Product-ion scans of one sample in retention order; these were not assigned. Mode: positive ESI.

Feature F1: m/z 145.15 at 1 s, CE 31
(85.17 100.00)
(127.07 54.98)
(86.15 6.59)
(103.19 5.01)
(99.17 4.81)

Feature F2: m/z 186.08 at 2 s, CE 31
(169.99 100.00)
(167.06 51.76)
(169.09 41.63)
(110.06 39.36)
(168.22 32.40)
(142.88 18.97)
(157.13 18.47)
(139.13 14.98)
(120.11 13.01)
(123.14 9.94)

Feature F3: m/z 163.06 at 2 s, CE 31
(107.06 100.00)
(89.10 29.42)
(145.08 20.41)
(145.98 15.92)
(117.16 15.70)
(132.00 15.52)
(133.94 11.61)
(143.99 10.17)
(131.12 9.46)
(101.02 7.40)

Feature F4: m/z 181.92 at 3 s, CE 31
(134.14 100.00)
(133.15 47.46)
(135.14 38.70)
(164.03 26.61)
(154.16 14.56)
(163.29 13.17)
(138.22 11.46)
(153.09 5.04)
(136.19 4.96)
(162.05 3.64)

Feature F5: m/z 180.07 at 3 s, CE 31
(163.03 100.00)
(134.14 78.66)
(133.09 57.96)
(162.02 48.78)
(152.08 39.33)
(138.20 19.91)
(135.16 18.70)
(151.00 15.53)
(161.09 12.48)
(132.18 8.31)

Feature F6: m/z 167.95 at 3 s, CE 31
(150.03 100.00)
(148.95 50.15)
(121.04 45.43)
(151.06 39.55)
(140.14 38.21)
(139.12 29.86)
(122.10 22.36)
(125.18 15.06)
(123.14 12.95)
(107.22 11.56)

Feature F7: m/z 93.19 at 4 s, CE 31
(75.16 100.00)
(57.07 10.69)

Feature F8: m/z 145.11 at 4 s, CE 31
(85.14 100.00)
(127.03 54.10)
(86.19 5.50)
(99.09 5.26)
(103.22 4.79)

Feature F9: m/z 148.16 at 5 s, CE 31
(130.08 100.00)
(102.11 43.26)
(129.08 39.33)
(101.11 10.67)
(131.14 7.67)
(88.16 4.50)
(121.13 3.63)

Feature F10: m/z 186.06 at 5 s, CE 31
(170.02 100.00)
(167.09 59.52)
(110.12 47.31)
(169.07 43.87)
(168.22 35.94)
(142.93 18.49)
(157.17 17.54)
(139.10 13.07)
(120.07 11.94)
(123.26 11.16)

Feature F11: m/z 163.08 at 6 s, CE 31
(107.07 100.00)
(89.11 30.25)
(145.12 22.03)
(131.96 18.30)
(146.05 18.03)
(117.07 14.86)
(134.00 10.06)
(144.09 9.68)
(101.11 7.83)
(131.12 6.74)

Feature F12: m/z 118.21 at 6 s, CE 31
(72.20 100.00)
(100.08 50.93)
(90.14 18.54)
(101.14 17.88)
(118.10 11.36)
(91.15 7.48)
(99.04 6.66)
(75.12 6.09)
(58.10 5.99)
(59.20 5.04)

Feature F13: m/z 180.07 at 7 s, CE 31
(163.03 100.00)
(134.11 77.98)
(133.11 62.35)
(162.00 49.85)
(152.11 39.38)
(138.16 19.75)
(135.18 18.74)
(161.08 18.12)
(151.05 12.72)
(132.10 7.50)

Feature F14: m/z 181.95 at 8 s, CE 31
(134.18 100.00)
(133.14 48.24)
(135.14 44.26)
(164.02 29.81)
(154.18 13.83)
(163.08 10.80)
(138.24 10.19)
(136.12 6.16)
(153.17 5.48)
(161.99 4.04)

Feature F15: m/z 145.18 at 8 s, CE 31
(85.14 100.00)
(127.06 54.20)
(86.11 6.87)
(99.11 5.60)
(103.20 5.12)

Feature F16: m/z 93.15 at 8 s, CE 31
(75.05 100.00)
(57.11 16.59)

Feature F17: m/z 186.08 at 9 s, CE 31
(169.99 100.00)
(167.08 53.56)
(169.08 48.24)
(110.09 46.00)
(168.26 38.62)
(143.00 17.50)
(157.07 16.70)
(139.12 12.13)
(123.21 11.02)
(104.23 10.83)

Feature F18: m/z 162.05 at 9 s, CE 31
(144.03 100.00)
(145.05 52.88)
(143.07 42.14)
(119.16 39.50)
(132.08 23.65)
(117.17 22.12)
(134.11 20.26)
(105.05 15.41)
(116.19 14.50)
(133.15 14.14)

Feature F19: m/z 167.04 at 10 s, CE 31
(121.21 100.00)
(149.12 92.33)
(120.19 43.73)
(139.11 43.31)
(138.05 36.84)
(148.25 30.54)
(123.17 25.15)
(124.20 17.52)
(125.10 15.75)
(107.12 15.26)

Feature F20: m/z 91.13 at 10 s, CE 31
(73.11 100.00)
(72.16 12.60)
(74.46 4.49)

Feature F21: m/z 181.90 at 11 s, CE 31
(134.13 100.00)
(133.10 46.70)
(135.13 40.99)
(164.00 34.77)
(154.09 16.11)
(163.08 14.58)
(138.17 13.57)
(136.12 5.39)
(153.06 4.94)
(165.09 3.41)

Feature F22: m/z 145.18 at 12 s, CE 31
(85.14 100.00)
(127.05 52.20)
(86.11 7.23)
(99.16 5.34)
(103.18 5.02)

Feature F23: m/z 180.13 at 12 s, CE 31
(134.15 100.00)
(163.19 98.44)
(133.12 67.68)
(162.06 41.72)
(152.13 31.86)
(135.17 23.82)
(138.17 20.20)
(161.20 16.38)
(151.10 11.17)
(132.18 5.87)

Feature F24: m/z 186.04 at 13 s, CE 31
(170.10 100.00)
(167.09 68.60)
(169.09 52.83)
(110.20 46.56)
(168.26 36.23)
(143.10 17.88)
(157.08 17.79)
(139.20 14.31)
(123.18 11.85)
(120.06 11.15)

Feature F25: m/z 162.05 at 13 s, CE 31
(144.03 100.00)
(145.06 50.63)
(143.09 39.04)
(119.04 34.64)
(132.07 23.68)
(117.07 20.74)
(133.06 20.56)
(105.18 16.38)
(116.12 16.16)
(134.12 13.75)

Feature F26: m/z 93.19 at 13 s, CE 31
(75.16 100.00)
(57.08 8.45)

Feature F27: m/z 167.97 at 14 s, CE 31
(150.01 100.00)
(149.01 66.06)
(140.14 52.15)
(121.08 48.32)
(151.17 42.31)
(138.95 36.08)
(122.24 23.39)
(123.23 16.80)
(125.14 13.31)
(126.18 9.91)

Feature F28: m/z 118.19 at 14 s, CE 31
(72.14 100.00)
(100.10 49.05)
(101.08 18.95)
(90.10 13.48)
(118.12 10.52)
(99.12 9.87)
(75.15 9.51)
(86.11 5.96)
(58.23 4.74)
(71.19 4.37)

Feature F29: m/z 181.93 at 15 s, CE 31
(134.14 100.00)
(133.12 50.98)
(135.13 42.41)
(164.03 34.16)
(154.04 15.09)
(163.20 15.08)
(138.15 12.48)
(136.18 7.02)
(153.10 4.76)
(165.06 3.86)

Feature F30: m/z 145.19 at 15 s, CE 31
(85.14 100.00)
(127.07 52.20)
(86.15 5.49)
(103.18 5.19)
(99.08 5.17)

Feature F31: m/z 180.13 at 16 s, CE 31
(163.06 100.00)
(134.15 80.03)
(133.17 57.13)
(162.02 44.63)
(152.12 27.20)
(138.14 22.03)
(135.11 19.95)
(161.23 13.81)
(151.19 8.67)
(132.28 5.98)

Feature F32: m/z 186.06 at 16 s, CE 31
(170.01 100.00)
(169.07 82.76)
(167.10 72.27)
(110.09 54.44)
(168.20 41.77)
(142.93 22.63)
(157.08 21.48)
(123.10 15.31)
(139.20 14.60)
(120.01 13.43)

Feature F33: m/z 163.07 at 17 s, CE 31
(107.08 100.00)
(89.09 29.30)
(146.00 25.59)
(145.08 20.21)
(132.03 16.44)
(117.06 12.89)
(134.01 10.19)
(144.09 8.14)
(131.02 7.00)
(101.10 6.72)

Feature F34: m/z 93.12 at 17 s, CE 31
(75.12 100.00)
(57.19 10.78)

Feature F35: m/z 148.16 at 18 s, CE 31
(130.04 100.00)
(102.11 49.51)
(129.07 48.46)
(101.11 11.52)
(131.15 6.14)
(88.16 5.10)
(121.16 3.64)

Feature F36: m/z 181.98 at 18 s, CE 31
(134.13 100.00)
(133.17 53.42)
(135.13 44.34)
(164.00 41.16)
(154.07 16.31)
(163.19 15.39)
(138.19 14.26)
(136.14 7.59)
(165.15 5.46)
(153.10 5.43)

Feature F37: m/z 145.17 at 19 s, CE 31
(85.14 100.00)
(127.10 52.05)
(86.16 6.13)
(99.16 5.00)
(103.12 4.59)

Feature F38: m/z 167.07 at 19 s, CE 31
(149.09 100.00)
(121.08 91.94)
(120.12 40.31)
(139.12 37.06)
(137.99 30.93)
(123.15 17.31)
(125.19 15.50)
(106.98 14.79)
(150.18 13.77)
(148.22 13.20)

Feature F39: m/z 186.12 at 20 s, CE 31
(170.03 100.00)
(169.10 66.70)
(167.10 56.35)
(110.18 41.77)
(168.27 41.70)
(157.07 18.85)
(142.93 18.36)
(120.09 14.67)
(139.13 14.64)
(123.24 14.14)

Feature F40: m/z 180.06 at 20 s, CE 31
(163.03 100.00)
(162.01 53.12)
(134.12 51.07)
(133.11 48.68)
(152.18 42.24)
(138.13 23.14)
(151.05 17.94)
(161.06 15.66)
(135.15 15.22)
(164.14 6.41)

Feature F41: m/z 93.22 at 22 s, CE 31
(75.08 100.00)
(57.11 9.59)

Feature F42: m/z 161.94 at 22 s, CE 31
(144.01 100.00)
(143.07 48.73)
(145.04 43.14)
(119.12 31.30)
(132.06 23.32)
(117.07 20.95)
(116.10 20.34)
(87.09 17.22)
(134.16 15.61)
(115.01 13.27)

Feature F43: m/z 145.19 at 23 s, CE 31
(85.14 100.00)
(127.06 61.67)
(99.02 9.22)
(86.14 6.46)
(103.16 4.67)

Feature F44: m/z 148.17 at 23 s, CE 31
(130.09 100.00)
(102.12 47.51)
(129.07 42.92)
(131.16 7.94)
(101.10 7.88)
(88.07 4.82)
(121.08 3.29)

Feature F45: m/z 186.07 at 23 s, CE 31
(170.07 100.00)
(167.13 67.92)
(169.04 62.74)
(110.11 48.58)
(168.22 35.94)
(157.08 19.10)
(142.95 16.50)
(139.12 14.31)
(123.16 14.16)
(120.10 12.62)

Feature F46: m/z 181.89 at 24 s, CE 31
(134.16 100.00)
(133.15 46.73)
(135.12 42.75)
(164.07 31.57)
(163.29 16.99)
(154.16 16.35)
(138.15 11.41)
(153.10 5.36)
(136.12 5.13)
(165.14 3.16)

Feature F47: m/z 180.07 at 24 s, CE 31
(163.09 100.00)
(134.12 64.45)
(133.10 54.05)
(162.09 54.00)
(152.13 36.72)
(138.28 21.79)
(135.10 19.03)
(161.19 16.15)
(151.05 14.97)
(147.02 5.99)

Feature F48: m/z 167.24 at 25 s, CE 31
(149.09 100.00)
(121.19 87.79)
(139.09 58.94)
(150.06 33.59)
(120.17 29.44)
(138.18 28.61)
(123.16 26.93)
(107.16 21.20)
(148.19 16.27)
(140.09 16.15)

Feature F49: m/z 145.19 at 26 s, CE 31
(85.10 100.00)
(127.06 60.45)
(99.19 8.74)
(86.13 6.11)
(103.20 4.60)

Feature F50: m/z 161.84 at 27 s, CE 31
(144.03 100.00)
(143.11 64.65)
(145.06 31.91)
(119.09 26.59)
(132.07 22.57)
(87.13 21.81)
(133.20 19.17)
(130.09 18.33)
(116.11 18.14)
(117.06 17.80)

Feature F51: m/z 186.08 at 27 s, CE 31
(170.05 100.00)
(169.06 78.47)
(167.07 66.55)
(110.08 42.38)
(168.21 34.25)
(157.15 20.13)
(142.88 15.41)
(150.99 14.16)
(123.23 13.85)
(120.08 12.90)

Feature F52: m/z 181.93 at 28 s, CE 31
(134.14 100.00)
(133.14 48.85)
(135.13 41.04)
(164.04 25.56)
(163.26 17.13)
(138.14 16.16)
(154.15 14.77)
(153.09 5.52)
(136.17 4.96)
(139.15 3.60)

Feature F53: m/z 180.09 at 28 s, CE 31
(163.08 100.00)
(134.14 65.62)
(133.16 53.91)
(162.11 42.11)
(152.10 41.24)
(138.16 23.46)
(161.29 19.54)
(135.11 18.07)
(151.05 14.59)
(132.33 6.37)

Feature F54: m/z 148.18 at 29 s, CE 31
(130.08 100.00)
(102.10 44.82)
(129.09 39.94)
(101.13 10.29)
(88.21 4.71)
(131.11 4.51)

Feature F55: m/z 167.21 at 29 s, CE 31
(121.09 100.00)
(149.07 81.54)
(139.14 48.14)
(150.10 24.29)
(123.17 22.06)
(138.16 19.52)
(120.04 18.71)
(125.16 16.55)
(135.05 13.09)
(107.15 12.30)

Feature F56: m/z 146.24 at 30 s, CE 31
(129.16 100.00)
(72.15 49.12)
(75.23 25.90)
(112.14 12.82)
(85.12 12.62)
(127.11 7.04)
(136.73 4.22)
(128.22 3.80)
(58.14 3.03)

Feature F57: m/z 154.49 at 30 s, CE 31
(135.99 100.00)
(137.08 46.92)
(109.21 25.68)
(110.14 22.39)
(126.14 16.14)
(108.03 13.61)
(127.11 9.66)
(95.25 6.60)
(93.18 6.53)
(113.16 5.65)

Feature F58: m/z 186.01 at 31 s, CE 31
(170.00 100.00)
(167.10 65.28)
(169.02 56.10)
(110.09 50.05)
(168.07 36.69)
(157.14 18.19)
(139.15 15.86)
(143.12 14.38)
(120.07 14.37)
(123.13 11.92)

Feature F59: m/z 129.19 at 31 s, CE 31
(112.13 100.00)
(110.94 11.18)
(84.21 4.37)

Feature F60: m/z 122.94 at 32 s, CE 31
(81.21 100.00)
(95.23 62.30)
(67.12 11.93)
(57.27 11.90)
(105.10 11.44)
(94.16 10.65)
(79.11 8.70)
(123.16 8.04)
(113.22 6.71)
(104.20 6.32)

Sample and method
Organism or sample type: Rattus norvegicus
Acquired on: Thermo Q Exactive Orbitrap
Method: positive mode, reversed phase C18-PFP
Material: brain tissue
Sample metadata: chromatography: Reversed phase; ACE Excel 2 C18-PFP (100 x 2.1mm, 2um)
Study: Cocaine administration and withdrawal
Repository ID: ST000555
